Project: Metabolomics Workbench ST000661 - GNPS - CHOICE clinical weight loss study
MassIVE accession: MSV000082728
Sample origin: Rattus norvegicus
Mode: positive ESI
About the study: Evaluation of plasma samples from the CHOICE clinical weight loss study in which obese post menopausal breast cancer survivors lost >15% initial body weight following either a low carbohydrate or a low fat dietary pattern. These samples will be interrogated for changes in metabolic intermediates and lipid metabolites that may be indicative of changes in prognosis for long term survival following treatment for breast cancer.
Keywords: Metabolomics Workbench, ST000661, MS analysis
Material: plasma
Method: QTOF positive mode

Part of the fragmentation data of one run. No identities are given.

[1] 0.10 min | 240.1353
-----
• 240.1341	999
• 223.1518	25
• 198.1245	67
• 198.0902	160
• 195.1302	32
• 195.0372	103
• 180.9812	53
• 170.1019	25
• 164.0752	28
• 158.0124	93
• 156.0809	53
• 153.0754	30
• 128.0549	23
• 127.0867	759
• 127.0648	25
• 116.9683	53
• 98.9762	48
• 85.0418	365
• 84.0873	39
-----

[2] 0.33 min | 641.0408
-----
• 641.0424	495
• 605.0693	999
• 587.0539	829
• 587.0165	109
• 582.1121	36
• 484.9470	66
• 429.0462	62
• 418.0444	31
• 411.0371	747
• 371.7148	58
• 308.9270	66
• 248.8766	36
• 224.8346	34
-----

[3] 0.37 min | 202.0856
-----
• 202.0862	870
• 184.0827	250
• 184.0714	545
• 156.0790	999
• 143.0264	275
• 142.9918	55
• 128.0634	156
• 128.0492	358
• 120.0090	101
• 82.9977	42
-----

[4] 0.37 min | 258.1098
-----
• 240.1018	73
• 217.0187	999
• 195.1034	164
• 176.0661	424
• 176.0129	187
• 176.0049	62
• 160.0359	178
• 156.9327	206
• 140.0691	97
• 139.1302	83
• 114.8924	122
• 93.9436	578
-----

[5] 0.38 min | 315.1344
-----
• 297.1227	505
• 287.1371	710
• 269.1269	352
• 255.1185	195
• 255.1016	39
• 254.9719	526
• 241.1379	114
• 233.1102	56
• 233.0506	75
• 233.0161	75
• 232.9930	599
• 227.1179	626
• 217.0787	36
• 217.0116	108
• 212.0947	107
• 210.1107	106
• 166.9514	95
• 150.9768	999
• 136.9417	143
• 116.8967	40
• 116.8870	106
• 114.8965	322
• 112.8994	104
• 106.0839	101
-----

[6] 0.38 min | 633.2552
-----
• 633.2639	798
• 615.2432	120
• 588.8994	88
• 574.2024	145
• 572.9946	232
• 551.0364	256
• 535.0718	818
• 535.0269	238
• 469.0623	236
• 453.0726	712
• 453.0194	103
• 452.9053	155
• 437.0872	202
• 436.9471	152
• 371.0633	999
• 355.1002	114
• 355.0765	800
• 353.0555	216
• 345.1493	169
• 338.8615	212
• 315.1079	247
• 308.8620	106
• 294.8746	208
• 292.8747	246
• 234.9166	130
• 136.9435	170
• 116.8910	118
• 114.8976	156
-----

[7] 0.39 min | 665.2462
-----
• 665.2433	218
• 647.2332	149
• 604.9265	144
• 583.1012	282
• 567.1629	174
• 567.1222	296
• 567.0118	651
• 566.9210	758
• 566.7472	313
• 564.9270	104
• 485.2173	161
• 484.9236	193
• 469.1283	190
• 469.0466	999
• 387.0981	201
• 387.0602	166
• 371.0685	840
• 353.0611	220
• 326.9692	185
• 320.9242	131
• 318.9180	196
• 302.9482	196
• 292.8781	225
• 234.9146	130
• 222.9895	153
• 220.9400	141
• 218.9376	151
• 136.9396	244
-----

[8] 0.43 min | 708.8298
-----
• 708.8277	455
• 626.8193	42
• 610.8506	999
• 528.8470	155
• 512.8733	957
• 430.8722	105
• 414.8964	510
• 332.8950	664
• 316.9207	598
• 234.9174	589
• 218.9438	172
• 136.9404	288
-----

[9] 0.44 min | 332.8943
-----
• 332.8960	131
• 234.9179	621
• 136.9408	999
-----

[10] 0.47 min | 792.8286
-----
• 668.9742	423
• 596.8399	999
• 590.9932	199
• 514.8382	185
• 178.8782	328
-----

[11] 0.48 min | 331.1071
-----
• 313.1863	78
• 287.0549	999
• 285.0373	50
• 270.9480	769
• 269.0451	424
• 251.0384	160
• 251.0272	109
• 243.0686	183
• 241.0490	57
• 232.9927	51
• 227.0318	50
• 225.0531	702
• 207.0454	429
• 195.0397	46
• 183.0425	50
• 182.0129	45
• 181.0660	347
• 179.0577	74
• 179.0481	44
• 172.0323	48
• 165.0331	182
• 163.0545	108
• 161.0358	61
• 138.0278	52
• 128.0030	73
• 126.0230	54
• 124.0089	113
• 121.0103	45
-----

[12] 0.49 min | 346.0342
-----
• 328.0077	71
• 302.0266	999
• 300.0110	52
• 285.9983	146
• 284.0197	396
• 258.0350	255
• 256.0262	96
• 242.0083	189
• 240.0308	132
• 214.0490	212
• 212.0334	120
• 198.0204	84
• 196.0396	144
• 194.0244	104
• 186.0545	83
• 172.9880	135
• 171.0101	81
• 168.0082	60
• 154.0291	95
• 143.0134	101
• 142.9755	61
• 141.1023	87
• 141.0001	71
• 126.9833	55
• 124.9660	64
• 115.1238	213
• 112.0993	96
• 99.0934	62
-----

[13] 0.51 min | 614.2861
-----
• 614.2815	999
• 612.3351	21
• 555.2082	347
• 431.2283	17
• 104.1084	26
-----

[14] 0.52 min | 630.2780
-----
• 630.2851	999
• 571.2262	93
• 571.2025	168
• 570.1960	27
• 383.9553	33
• 346.0168	103
• 184.0714	23
• 104.1079	6
• 86.0996	10
-----

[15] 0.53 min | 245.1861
-----
• 245.1858	999
• 227.1195	23
• 210.1539	65
• 203.1510	75
• 185.1272	156
• 185.0652	20
• 175.1137	10
• 167.1197	49
• 145.0692	27
• 143.9915	61
• 143.1059	99
• 142.1256	97
• 142.0868	18
• 131.0888	26
• 125.0920	17
• 124.1169	25
• 114.1295	64
• 107.0839	8
• 105.0688	23
• 102.9692	61
• 99.0791	45
• 97.0491	56
• 89.0350	21
• 87.0592	88
• 85.0519	28
• 85.0424	193
• 69.0732	13
• 55.0601	31
-----

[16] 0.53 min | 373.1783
-----
• 373.1786	999
• 356.0148	34
• 355.2629	315
• 355.1224	17
• 332.0388	197
• 313.1481	64
• 288.0486	31
• 239.1836	42
• 237.1113	14
• 197.0848	51
• 185.1333	12
• 143.1042	43
• 135.1165	31
• 133.0983	21
• 119.0669	20
• 119.0490	39
-----

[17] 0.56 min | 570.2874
-----
• 570.2878	658
• 195.0361	999
• 116.9685	125
-----

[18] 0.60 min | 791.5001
-----
• 416.2158	999
• 415.2179	581
• 414.2152	339
• 398.2424	30
-----

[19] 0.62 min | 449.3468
-----
• 449.3470	999
• 431.2542	78
• 393.1107	99
• 389.1478	74
• 376.2844	49
• 376.2577	389
• 368.9868	48
• 335.2067	90
• 335.1942	46
• 195.0305	79
• 153.0934	46
• 119.1051	14
• 119.0835	68
• 74.0997	111
-----

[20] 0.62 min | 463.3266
-----
• 463.3256	999
• 377.2630	81
• 376.2597	786
• 293.1819	36
• 195.0379	144
• 88.0786	118
-----

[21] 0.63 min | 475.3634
-----
• 475.3652	999
• 457.3260	26
• 416.2202	40
• 415.2095	243
• 415.1873	59
• 397.1569	34
• 377.2674	28
• 376.2901	23
• 376.2588	641
• 337.1497	31
• 120.0885	41
• 100.1131	90
• 59.0646	54
-----

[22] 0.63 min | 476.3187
-----
• 476.3132	999
• 458.2602	80
• 441.2924	78
• 417.2302	25
• 416.2338	76
• 416.2021	418
• 415.2128	202
• 398.2005	186
• 393.2296	74
• 377.2671	672
• 376.2588	169
• 375.1934	168
• 357.1694	94
• 303.1893	86
• 299.2070	247
• 253.1941	109
• 195.0331	69
• 101.1103	112
• 101.0729	221
• 100.1147	118
• 59.0636	142
-----

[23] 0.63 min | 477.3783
-----
• 477.3790	999
• 417.2049	136
• 399.1891	51
• 378.2640	37
• 376.2569	576
• 339.1750	35
• 331.0455	23
• 255.2182	20
• 255.2052	20
• 199.1452	27
• 195.0371	35
• 102.1281	438
• 102.0932	38
-----

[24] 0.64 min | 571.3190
-----
• 196.0395	298
• 195.0367	999
• 116.9691	141
-----

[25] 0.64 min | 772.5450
-----
• 772.5450	999
• 755.5213	203
• 754.3590	29
• 438.2145	110
• 398.2399	126
• 397.3016	42
• 397.2777	42
• 396.2945	373
• 395.2937	356
• 394.2896	318
• 380.2722	144
• 379.2687	549
• 378.2692	445
• 377.2902	41
• 377.2631	461
• 376.2598	184
• 196.0397	59
• 195.0393	154
• 116.9680	46
-----

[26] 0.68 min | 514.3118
-----
• 514.3127	999
• 497.1971	48
• 496.1596	24
• 479.2246	35
• 473.1494	81
• 473.1140	514
• 458.1029	34
• 454.1602	26
• 454.1218	46
• 453.3435	23
• 437.1947	34
• 415.2304	22
• 415.2130	169
• 414.2057	22
• 406.9500	32
• 376.2532	41
• 368.0036	174
• 346.0240	70
• 331.1274	19
• 320.2285	29
• 266.9507	79
• 236.9453	41
• 195.0353	30
• 139.1226	39
• 135.0770	25
• 119.0859	25
• 100.1147	167
• 83.0886	24
-----

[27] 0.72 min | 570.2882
-----
• 570.2883	788
• 195.0365	999
• 116.9688	132
-----

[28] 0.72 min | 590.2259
-----
• 590.2272	999
• 588.3665	9
• 572.2174	15
• 544.1833	20
• 534.1627	241
• 488.1219	15
• 478.0933	14
• 396.0729	26
• 395.0825	16
• 369.1786	115
• 331.1301	21
• 313.1212	70
• 283.1082	20
• 274.0836	8
• 227.0460	7
• 201.0433	9
• 195.0329	18
• 181.0259	38
• 176.0107	10
• 83.0529	9
-----

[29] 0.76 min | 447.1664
-----
• 447.1687	618
• 429.0555	71
• 429.0110	309
• 423.9661	35
• 391.1428	595
• 391.1091	635
• 388.2096	51
• 387.1946	443
• 368.9920	275
• 361.9549	49
• 353.2138	48
• 353.1874	999
• 346.0291	48
• 335.0425	184
• 331.1342	365
• 324.9993	46
• 297.1238	321
• 281.0115	72
• 253.0950	226
• 241.0635	209
• 241.0033	53
• 236.9865	53
• 195.0355	348
• 175.0117	64
• 165.0322	670
• 147.1152	35
• 60.0643	53
• 59.0641	73
-----

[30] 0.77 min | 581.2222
-----
• 581.2200	550
• 195.0360	999
• 116.9686	112
-----

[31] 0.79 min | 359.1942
-----
• 359.1983	999
• 342.0943	75
• 341.2052	195
• 341.1781	424
• 318.2472	18
• 313.0036	48
• 299.2064	103
• 299.1968	35
• 299.1068	18
• 299.0124	59
• 298.9543	29
• 296.9975	23
• 275.9792	17
• 257.9693	117
• 256.9664	169
• 253.2010	49
• 247.0929	27
• 223.0003	15
• 216.9496	20
• 209.0172	20
• 160.0581	39
• 145.0972	16
• 132.0694	16
• 98.9751	20
-----

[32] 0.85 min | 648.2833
-----
• 648.2770	999
• 615.2086	40
• 605.1461	28
• 588.0854	29
• 527.1990	9
• 346.0228	30
-----

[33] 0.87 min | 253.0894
-----
• 253.0871	103
• 195.0359	999
• 152.9888	35
• 134.9793	55
• 116.9687	789
• 114.9511	31
• 88.9384	34
• 59.0640	455
-----

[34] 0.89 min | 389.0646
-----
• 389.0652	58
• 371.0550	186
• 195.0361	999
• 134.9789	43
• 116.9687	317
-----

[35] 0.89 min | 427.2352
-----
• 427.2329	999
• 409.2042	136
• 232.9947	206
• 195.0381	141
• 195.0329	121
• 116.9758	73
• 116.9682	47
• 59.0643	526
-----

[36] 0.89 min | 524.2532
-----
• 524.2529	90
• 507.2246	51
• 451.1647	999
• 433.1554	82
• 395.1022	168
• 387.1937	93
• 377.0912	68
• 331.1303	136
-----

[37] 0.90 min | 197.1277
-----
• 197.1290	455
• 161.1319	37
• 155.1215	147
• 155.0832	744
• 118.9876	32
• 118.9761	64
• 117.9725	528
• 116.9688	999
• 114.9570	95
• 113.0441	172
• 113.0332	152
• 82.0713	80
-----

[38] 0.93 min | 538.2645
-----
• 538.2654	887
• 519.9330	52
• 497.2883	90
• 493.2118	240
• 461.1848	49
• 461.1566	103
• 451.1673	999
• 433.1693	160
• 395.1005	278
• 387.1903	89
• 377.0912	112
• 331.1295	53
• 321.0291	41
• 269.0995	74
• 196.0411	268
• 195.0361	857
• 175.0181	47
• 135.0223	63
• 116.9691	133
-----

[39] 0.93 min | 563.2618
-----
• 563.2688	999
• 503.1331	145
• 447.1851	18
• 371.0532	171
• 369.0379	170
• 195.0356	524
• 116.9684	99
• 59.0731	79
• 59.0637	211
-----

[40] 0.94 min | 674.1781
-----
• 674.1827	992
• 636.0253	41
• 636.0119	41
• 633.1754	128
• 618.0125	151
• 614.1605	999
• 570.1719	137
• 560.1433	136
• 559.1437	269
• 511.1656	49
• 500.1281	36
• 498.1494	106
• 441.9822	92
-----

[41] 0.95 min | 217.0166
-----
• 217.0173	999
• 158.0101	25
• 140.0003	24
• 115.9544	21
-----

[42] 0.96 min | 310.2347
-----
• 310.2372	999
• 109.1033	12
-----

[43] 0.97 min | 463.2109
-----
• 463.2087	999
• 445.0074	35
• 195.0357	117
• 59.0742	90
• 59.0662	245
-----

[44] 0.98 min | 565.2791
-----
• 565.2798	653
• 509.2156	98
• 371.0549	999
• 353.0417	43
• 329.0070	120
• 310.9928	72
• 268.9508	42
• 195.0357	349
• 116.9680	54
• 59.0646	64
-----

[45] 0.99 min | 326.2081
-----
• 326.2094	999
• 284.1591	124
• 206.9289	53
• 165.0543	190
• 127.0812	83
• 91.0577	70
-----

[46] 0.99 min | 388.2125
-----
• 388.2089	999
• 371.3091	130
• 371.2214	260
• 371.1918	807
• 315.1352	885
• 259.0705	109
• 231.0762	38
• 195.0373	71
• 175.0261	45
• 175.0152	242
• 172.9632	89
• 163.0777	83
• 116.9666	109
-----

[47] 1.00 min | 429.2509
-----
• 429.2524	999
• 412.2265	69
• 411.3205	17
• 411.0273	35
• 385.1876	33
• 371.0543	536
• 368.9914	33
• 329.0105	165
• 310.9948	30
• 294.9978	44
• 268.9570	28
• 235.0654	130
• 195.0349	119
• 193.0211	67
• 116.9679	25
• 59.0780	41
• 59.0647	277
-----

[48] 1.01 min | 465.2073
-----
• 465.2108	999
• 405.1813	31
• 405.1601	177
• 349.0968	242
• 342.0098	86
• 295.9847	27
• 209.0415	90
• 195.0353	65
• 59.0726	36
• 59.0622	109
-----

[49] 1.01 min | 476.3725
-----
• 476.3710	999
• 459.3477	522
• 458.3499	145
• 441.3474	252
• 441.3079	189
• 435.2775	94
• 435.2010	94
• 423.3239	787
• 405.3083	604
• 393.1839	134
• 374.9904	174
• 335.2750	82
• 299.1968	117
• 282.1948	113
• 269.1942	185
• 255.2118	120
• 249.1680	107
• 222.1488	134
• 195.0324	63
• 185.1370	92
• 151.1094	28
• 98.9747	45
• 89.0572	64
• 84.0853	41
-----

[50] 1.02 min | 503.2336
-----
• 503.2292	999
• 447.1797	76
• 447.1648	41
• 444.0086	16
• 442.9971	8
• 383.9676	15
• 383.9497	8
• 353.1901	34
• 339.9690	49
• 315.1374	20
• 309.0326	47
• 297.1253	35
• 241.0708	24
• 217.1001	150
• 195.0350	180
• 116.9665	86
• 59.0647	29
-----

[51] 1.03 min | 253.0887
-----
• 253.0902	120
• 195.0362	999
• 134.9792	60
• 116.9682	785
• 59.0645	398
-----
